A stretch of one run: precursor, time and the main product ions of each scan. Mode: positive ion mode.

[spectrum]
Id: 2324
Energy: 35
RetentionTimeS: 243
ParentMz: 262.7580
204.172  62, 123.095  60, 114.893  471, 112.896  1000, 97.994  64, 59.049  157, 59.003  58

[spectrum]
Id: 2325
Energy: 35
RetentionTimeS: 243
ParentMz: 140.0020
137.086  274, 122.044  380, 121.040  952, 97.061  301, 93.045  1000, 62.087  299

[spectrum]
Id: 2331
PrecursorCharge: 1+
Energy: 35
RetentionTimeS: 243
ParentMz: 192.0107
182.508  417, 173.534  1000, 133.378  396, 127.566  408, 76.259  436, 74.571  385, 63.459  406, 63.134  395, 57.842  409, 51.254  426

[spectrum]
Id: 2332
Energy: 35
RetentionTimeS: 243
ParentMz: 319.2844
277.281  141, 218.030  156, 123.974  194, 112.896  1000, 76.887  122, 59.049  146

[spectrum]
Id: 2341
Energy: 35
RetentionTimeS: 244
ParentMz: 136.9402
124.016  557, 119.036  1000

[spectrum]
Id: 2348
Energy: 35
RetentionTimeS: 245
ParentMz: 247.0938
247.095  93, 181.171  53, 136.062  1000, 114.893  212, 112.896  398, 62.037  49

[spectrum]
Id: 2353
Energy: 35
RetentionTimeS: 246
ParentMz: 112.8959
112.896  1000, 82.994  361, 82.978  408, 54.935  391, 51.027  362

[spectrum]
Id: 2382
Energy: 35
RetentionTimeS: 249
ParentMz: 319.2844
151.066  128, 112.896  1000, 89.881  136, 76.876  138, 61.941  141, 59.050  256

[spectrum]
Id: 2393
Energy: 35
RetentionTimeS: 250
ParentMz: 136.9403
119.035  1000, 81.070  542, 77.990  517, 76.988  486, 67.029  437

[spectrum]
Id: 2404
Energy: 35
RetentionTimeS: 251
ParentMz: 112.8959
112.896  1000, 99.976  313, 75.885  373

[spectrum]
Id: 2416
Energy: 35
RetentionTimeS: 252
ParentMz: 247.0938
247.095  135, 136.062  1000, 114.899  44, 114.893  222, 112.896  299, 88.089  60, 63.940  52, 50.969  47

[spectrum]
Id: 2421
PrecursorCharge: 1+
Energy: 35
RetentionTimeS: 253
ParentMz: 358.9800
358.981  410, 258.832  88, 159.057  95, 152.000  101, 126.022  88, 116.053  1000, 88.022  547, 70.018  102, 69.961  92, 51.077  90

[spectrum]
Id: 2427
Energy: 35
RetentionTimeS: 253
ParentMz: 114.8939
114.893  281, 96.081  447, 79.055  893, 69.070  1000, 55.055  442

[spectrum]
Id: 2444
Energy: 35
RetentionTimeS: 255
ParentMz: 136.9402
119.036  1000, 93.949  576, 92.025  469, 81.922  546, 71.104  504, 58.950  482

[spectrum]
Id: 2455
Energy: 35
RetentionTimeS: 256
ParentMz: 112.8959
112.896  1000, 107.028  368, 72.099  323

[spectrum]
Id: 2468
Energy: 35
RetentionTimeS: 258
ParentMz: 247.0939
247.095  153, 150.959  53, 136.062  1000, 129.070  45, 114.894  197, 112.896  353, 92.917  45, 56.050  48

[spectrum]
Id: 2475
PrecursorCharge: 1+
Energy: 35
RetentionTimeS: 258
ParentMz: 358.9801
358.982  541, 229.974  223, 188.111  96, 173.212  81, 116.053  1000, 112.896  141, 93.094  87, 88.022  359, 59.991  97, 53.926  97

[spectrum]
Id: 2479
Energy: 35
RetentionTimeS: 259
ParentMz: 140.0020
129.044  642, 121.040  822, 107.986  771, 69.034  1000

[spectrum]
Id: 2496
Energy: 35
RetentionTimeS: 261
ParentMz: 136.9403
130.924  347, 119.036  1000

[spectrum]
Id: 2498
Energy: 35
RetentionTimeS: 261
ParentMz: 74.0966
74.097  1000, 60.351  79, 60.173  99, 60.012  75, 54.405  70, 52.315  83, 50.125  76

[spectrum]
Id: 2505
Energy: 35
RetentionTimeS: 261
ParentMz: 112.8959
112.896  1000, 95.039  360, 88.090  385, 52.029  366

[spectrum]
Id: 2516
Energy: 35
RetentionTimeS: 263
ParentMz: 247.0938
247.095  90, 217.923  43, 136.062  1000, 114.893  153, 112.896  362

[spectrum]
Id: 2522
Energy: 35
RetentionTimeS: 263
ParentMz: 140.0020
131.187  920, 74.377  870, 60.021  1000

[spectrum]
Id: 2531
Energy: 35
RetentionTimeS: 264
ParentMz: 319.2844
115.046  165, 112.900  167, 112.896  1000, 94.033  170, 59.049  266

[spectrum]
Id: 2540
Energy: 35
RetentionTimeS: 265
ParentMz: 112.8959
112.896  1000, 50.024  277

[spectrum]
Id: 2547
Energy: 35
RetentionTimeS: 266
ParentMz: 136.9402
119.036  1000, 74.062  407

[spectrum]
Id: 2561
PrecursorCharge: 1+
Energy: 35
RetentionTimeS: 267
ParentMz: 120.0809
120.081  1000, 103.055  505, 77.039  193, 52.925  136

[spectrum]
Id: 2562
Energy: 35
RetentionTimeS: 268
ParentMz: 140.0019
79.938  779, 76.965  855, 69.034  883, 68.049  1000

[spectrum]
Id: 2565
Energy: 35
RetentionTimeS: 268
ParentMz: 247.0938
247.095  125, 181.225  50, 136.062  1000, 134.081  44, 132.917  41, 114.893  140, 112.896  323, 57.015  44

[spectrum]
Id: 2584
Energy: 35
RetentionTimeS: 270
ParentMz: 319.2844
298.262  160, 267.127  200, 168.871  168, 112.896  1000, 67.992  167, 66.047  190, 63.091  154, 59.049  278

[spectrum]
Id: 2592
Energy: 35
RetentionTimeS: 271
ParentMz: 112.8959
112.896  1000, 108.493  404, 88.930  331, 78.483  362, 69.807  411, 64.496  339, 60.370  355, 59.110  363

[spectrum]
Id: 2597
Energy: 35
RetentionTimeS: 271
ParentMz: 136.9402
119.036  1000, 81.070  570

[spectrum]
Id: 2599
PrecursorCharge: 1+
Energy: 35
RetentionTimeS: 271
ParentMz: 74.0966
74.097  1000, 66.047  89

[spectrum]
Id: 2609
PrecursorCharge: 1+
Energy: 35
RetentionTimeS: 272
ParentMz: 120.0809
120.081  1000, 103.055  713, 95.049  242, 91.055  193, 77.039  169

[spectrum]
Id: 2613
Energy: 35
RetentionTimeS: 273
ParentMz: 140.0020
101.290  792, 69.034  945, 68.350  800, 56.816  1000

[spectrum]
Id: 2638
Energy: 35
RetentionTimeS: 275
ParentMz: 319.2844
290.742  157, 223.261  166, 221.239  168, 207.030  181, 157.124  162, 112.896  1000, 83.933  161, 82.020  166, 59.049  245

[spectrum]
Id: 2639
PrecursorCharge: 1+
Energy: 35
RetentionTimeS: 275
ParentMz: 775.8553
402.836  461, 400.839  616, 347.837  480, 241.830  1000, 239.833  678, 188.826  562, 186.829  856, 150.002  427, 149.994  450, 112.896  598

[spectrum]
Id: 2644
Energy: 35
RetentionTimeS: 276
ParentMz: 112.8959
112.896  1000, 79.181  348, 62.631  324, 57.253  316, 51.494  324, 50.415  280

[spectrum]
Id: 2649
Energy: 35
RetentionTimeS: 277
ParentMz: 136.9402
134.978  530, 129.011  433, 121.089  549, 119.036  1000, 92.861  514, 87.023  480, 81.070  716, 69.887  460, 64.994  416

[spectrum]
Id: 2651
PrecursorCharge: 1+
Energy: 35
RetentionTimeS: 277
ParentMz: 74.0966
74.097  1000, 69.461  117

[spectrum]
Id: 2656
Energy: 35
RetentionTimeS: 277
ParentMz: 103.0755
60.045  1000

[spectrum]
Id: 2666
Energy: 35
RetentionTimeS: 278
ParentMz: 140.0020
100.885  704, 69.034  1000, 62.090  753, 60.912  652

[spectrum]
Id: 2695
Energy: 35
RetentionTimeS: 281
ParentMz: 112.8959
112.896  1000, 110.210  419, 98.743  330, 96.779  338, 93.268  335, 70.201  356, 64.652  480, 63.167  312, 54.989  325

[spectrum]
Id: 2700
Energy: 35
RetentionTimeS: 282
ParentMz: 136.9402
134.877  297, 130.090  304, 119.035  1000, 81.070  292

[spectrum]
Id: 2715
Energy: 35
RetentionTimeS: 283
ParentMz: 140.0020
99.501  880, 95.253  1000, 72.522  822, 69.730  856, 69.388  841, 69.034  891, 68.250  809, 66.639  755, 59.632  913

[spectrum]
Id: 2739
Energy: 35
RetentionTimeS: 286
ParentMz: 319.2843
149.874  196, 112.896  1000, 59.049  273, 52.978  173

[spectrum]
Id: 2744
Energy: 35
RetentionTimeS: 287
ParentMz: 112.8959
112.896  1000, 107.083  359, 97.971  419, 66.931  380, 61.079  332

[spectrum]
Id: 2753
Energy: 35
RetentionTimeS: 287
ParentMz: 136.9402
119.036  1000

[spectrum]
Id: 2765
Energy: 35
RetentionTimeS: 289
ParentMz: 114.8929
114.893  259, 97.065  278, 96.081  643, 79.055  1000, 69.070  863, 55.055  385

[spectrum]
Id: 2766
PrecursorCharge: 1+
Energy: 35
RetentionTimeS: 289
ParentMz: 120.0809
120.081  1000, 106.996  371, 103.055  768, 90.869  369

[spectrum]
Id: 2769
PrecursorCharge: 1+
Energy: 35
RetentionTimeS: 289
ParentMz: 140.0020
110.029  1000

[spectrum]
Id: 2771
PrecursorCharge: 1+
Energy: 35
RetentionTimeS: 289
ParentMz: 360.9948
360.999  247, 296.944  153, 244.034  129, 200.176  140, 116.053  1000, 112.896  516, 111.953  130, 88.022  285

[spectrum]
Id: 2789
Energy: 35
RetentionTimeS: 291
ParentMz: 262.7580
241.788  124, 195.908  116, 114.894  708, 114.122  92, 112.896  1000, 95.935  107, 63.084  103, 59.049  243

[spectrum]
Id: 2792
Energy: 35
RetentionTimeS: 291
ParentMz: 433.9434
360.012  1000, 219.170  121, 150.008  121, 150.001  127, 149.994  126, 149.980  152, 149.972  166, 67.075  123, 61.013  109, 59.061  674

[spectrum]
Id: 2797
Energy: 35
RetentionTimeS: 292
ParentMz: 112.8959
112.896  1000, 101.125  657, 98.008  684

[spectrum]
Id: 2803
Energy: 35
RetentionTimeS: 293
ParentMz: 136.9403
119.036  1000, 99.891  452

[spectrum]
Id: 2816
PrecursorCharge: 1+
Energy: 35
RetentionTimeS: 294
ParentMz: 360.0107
360.011  1000, 225.140  167, 182.865  192, 131.076  167, 130.061  173, 116.053  281, 57.966  199

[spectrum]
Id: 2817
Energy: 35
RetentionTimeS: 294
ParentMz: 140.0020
109.908  1000, 103.838  976, 90.690  996, 87.320  937, 82.583  927, 59.506  845, 56.187  874

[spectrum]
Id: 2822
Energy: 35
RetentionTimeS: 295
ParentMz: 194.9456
101.043  784, 96.970  735, 71.952  842, 59.049  1000, 52.984  762

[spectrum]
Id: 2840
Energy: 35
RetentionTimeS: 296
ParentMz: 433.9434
360.013  1000, 292.917  100, 260.238  115, 227.970  141, 218.222  108, 210.161  103, 132.063  112, 70.936  85, 59.061  936

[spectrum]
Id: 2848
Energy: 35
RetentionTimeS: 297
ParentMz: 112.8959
112.896  1000, 101.048  801, 61.025  750

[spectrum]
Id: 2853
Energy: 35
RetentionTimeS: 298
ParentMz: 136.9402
119.036  1000, 117.152  431, 109.052  394, 94.040  387, 78.052  358, 78.000  431, 65.093  381, 56.042  357

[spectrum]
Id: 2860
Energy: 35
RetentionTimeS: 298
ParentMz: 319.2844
315.004  272, 308.838  285, 218.013  294, 150.171  273, 150.003  354, 149.996  328, 112.896  1000, 75.036  270, 59.049  401, 57.074  272

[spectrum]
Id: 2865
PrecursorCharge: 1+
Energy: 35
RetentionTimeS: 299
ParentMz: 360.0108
360.012  1000, 339.260  279, 227.969  390, 116.053  297, 59.926  220

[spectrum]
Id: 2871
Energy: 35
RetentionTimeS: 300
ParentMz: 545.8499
360.013  490, 341.678  92, 322.057  160, 262.760  245, 114.894  430, 112.896  1000, 82.068  77, 70.990  83

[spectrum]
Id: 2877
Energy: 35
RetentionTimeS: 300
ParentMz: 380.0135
344.038  397, 339.061  292, 322.057  1000, 306.836  466, 232.903  617, 150.006  357, 149.999  420, 149.992  467, 114.894  378, 112.896  830

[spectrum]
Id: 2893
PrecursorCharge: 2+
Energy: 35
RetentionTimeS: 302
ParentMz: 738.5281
1103.826  149, 1009.041  157, 1006.199  180, 912.021  152, 901.658  160, 549.490  1000, 453.648  155, 337.989  162, 322.056  211, 112.896  162

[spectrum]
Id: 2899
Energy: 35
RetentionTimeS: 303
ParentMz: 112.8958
112.896  1000, 94.984  272, 62.043  294

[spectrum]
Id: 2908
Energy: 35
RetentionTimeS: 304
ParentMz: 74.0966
74.097  1000, 54.669  110

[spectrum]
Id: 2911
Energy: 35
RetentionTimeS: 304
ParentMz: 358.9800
358.981  630, 298.213  96, 229.974  166, 149.997  135, 149.990  192, 149.975  151, 116.053  1000, 112.896  127, 88.022  450, 67.887  91

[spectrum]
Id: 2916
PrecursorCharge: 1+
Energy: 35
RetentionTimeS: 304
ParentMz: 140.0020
99.574  425, 97.454  392, 97.450  449, 77.854  621, 69.034  1000, 64.506  544, 55.737  463, 54.566  466, 54.007  443

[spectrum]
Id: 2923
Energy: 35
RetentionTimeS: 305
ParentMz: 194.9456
135.045  714, 107.050  531, 71.952  1000, 69.081  456, 61.936  462

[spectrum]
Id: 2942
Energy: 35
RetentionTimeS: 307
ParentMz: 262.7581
204.090  73, 120.161  75, 114.894  588, 112.896  1000, 78.985  65, 59.049  212

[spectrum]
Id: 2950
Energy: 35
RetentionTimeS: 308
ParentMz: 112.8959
112.896  1000, 106.218  349, 87.727  351, 84.267  407, 72.453  332, 71.572  331, 55.647  427, 54.140  390

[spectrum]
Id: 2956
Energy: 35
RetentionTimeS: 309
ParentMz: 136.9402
119.036  1000, 110.035  381, 94.040  419, 82.040  325

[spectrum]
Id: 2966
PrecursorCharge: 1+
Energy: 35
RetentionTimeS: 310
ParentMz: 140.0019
108.951  647, 98.121  646, 69.034  1000, 68.079  689

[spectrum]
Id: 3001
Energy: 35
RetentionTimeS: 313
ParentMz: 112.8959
112.896  1000, 104.950  594, 95.024  913, 85.946  625, 75.027  603, 70.012  641

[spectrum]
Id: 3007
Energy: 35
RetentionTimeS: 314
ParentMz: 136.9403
119.035  1000, 95.086  488, 87.990  406, 84.978  407, 81.070  464, 62.039  425

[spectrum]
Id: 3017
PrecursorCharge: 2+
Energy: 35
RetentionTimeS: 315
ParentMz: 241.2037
343.268  80, 342.265  426, 241.204  313, 140.144  64, 123.117  252, 116.986  40, 98.976  116, 84.081  73, 81.070  231, 58.065  1000

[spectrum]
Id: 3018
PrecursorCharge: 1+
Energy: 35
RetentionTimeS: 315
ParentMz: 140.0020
115.595  964, 83.575  904, 69.034  931, 67.574  915, 65.165  1000, 56.837  764, 53.612  812, 51.778  804

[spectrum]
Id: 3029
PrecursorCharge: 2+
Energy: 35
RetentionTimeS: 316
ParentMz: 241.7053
343.269  100, 342.265  417, 241.707  73, 140.144  59, 123.117  207, 98.976  109, 84.081  75, 81.070  266, 58.066  1000

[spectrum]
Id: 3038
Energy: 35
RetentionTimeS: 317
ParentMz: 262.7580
114.894  559, 112.896  1000, 106.056  65, 98.113  64, 91.980  53, 63.959  55, 59.049  206, 58.074  63

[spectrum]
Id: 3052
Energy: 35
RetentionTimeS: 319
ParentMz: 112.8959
112.896  1000, 100.611  496, 89.992  497, 79.255  556, 69.648  526, 67.537  708, 61.294  425, 58.621  455, 51.086  462

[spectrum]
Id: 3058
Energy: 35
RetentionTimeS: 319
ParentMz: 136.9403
129.050  341, 119.036  1000, 81.070  414, 67.089  420, 56.958  386, 52.028  378

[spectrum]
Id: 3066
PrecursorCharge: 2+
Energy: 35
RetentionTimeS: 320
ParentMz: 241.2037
342.265  538, 241.205  317, 177.007  153, 140.002  153, 134.997  168, 123.117  278, 116.986  301, 98.976  795, 81.070  246, 58.066  1000

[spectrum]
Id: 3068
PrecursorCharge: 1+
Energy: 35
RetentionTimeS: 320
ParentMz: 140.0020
124.102  749, 92.657  732, 69.034  1000, 50.148  674

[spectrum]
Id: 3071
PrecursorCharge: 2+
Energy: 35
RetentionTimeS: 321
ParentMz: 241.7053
342.265  294, 291.337  100, 177.008  118, 142.160  112, 140.002  149, 120.011  94, 116.986  417, 98.976  1000, 81.070  173, 58.066  794

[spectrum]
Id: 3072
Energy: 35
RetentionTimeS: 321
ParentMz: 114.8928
97.065  309, 96.081  719, 79.055  1000, 71.071  304, 70.908  285, 69.070  892, 62.057  368, 55.054  571

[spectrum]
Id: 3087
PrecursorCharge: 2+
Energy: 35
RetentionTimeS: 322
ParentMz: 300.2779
486.429  98, 461.419  87, 460.414  226, 300.279  523, 173.547  199, 140.144  324, 114.893  59, 112.896  132, 98.564  58, 58.066  1000

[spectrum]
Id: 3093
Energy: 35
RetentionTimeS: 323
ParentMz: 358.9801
358.982  476, 348.697  110, 332.924  128, 275.181  116, 229.973  160, 187.805  123, 149.069  104, 116.053  1000, 97.899  105, 88.022  562

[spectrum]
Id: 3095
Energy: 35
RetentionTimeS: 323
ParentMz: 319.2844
233.887  125, 224.249  129, 197.836  124, 113.078  146, 112.896  1000, 85.043  129, 76.916  121, 67.045  128

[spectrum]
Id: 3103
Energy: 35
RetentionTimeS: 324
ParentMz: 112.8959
112.896  1000, 90.097  261, 86.017  324, 50.980  265

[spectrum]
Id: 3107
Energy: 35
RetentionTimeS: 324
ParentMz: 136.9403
119.036  1000, 90.939  515, 90.923  676, 89.891  494, 82.928  559, 63.062  462, 62.047  532

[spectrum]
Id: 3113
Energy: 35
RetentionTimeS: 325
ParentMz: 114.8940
114.893  291, 96.081  696, 79.055  1000, 69.070  943, 67.054  533, 56.969  266, 55.055  472

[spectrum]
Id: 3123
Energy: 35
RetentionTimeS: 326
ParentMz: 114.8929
114.894  432, 97.085  303, 96.081  546, 79.054  983, 69.070  1000, 55.054  519

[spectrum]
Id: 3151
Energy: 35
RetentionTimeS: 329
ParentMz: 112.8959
112.896  1000, 74.015  696, 69.000  702, 61.896  775

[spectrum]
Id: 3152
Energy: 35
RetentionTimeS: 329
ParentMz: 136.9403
134.836  529, 119.036  1000, 97.997  443, 62.053  552, 54.900  420

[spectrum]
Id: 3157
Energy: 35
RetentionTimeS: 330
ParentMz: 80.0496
80.050  1000, 53.039  85

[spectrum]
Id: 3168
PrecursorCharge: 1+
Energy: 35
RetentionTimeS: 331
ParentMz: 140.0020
124.098  658, 98.985  1000, 69.034  959, 58.998  701, 51.012  648

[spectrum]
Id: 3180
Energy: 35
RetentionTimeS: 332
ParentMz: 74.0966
74.097  1000, 51.674  157

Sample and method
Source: Vibrio cholerae
Acquired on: Thermo Fusion Orbitrap
Method: hilic pos
Material: bacterial cells
Strain: N16961 background
Run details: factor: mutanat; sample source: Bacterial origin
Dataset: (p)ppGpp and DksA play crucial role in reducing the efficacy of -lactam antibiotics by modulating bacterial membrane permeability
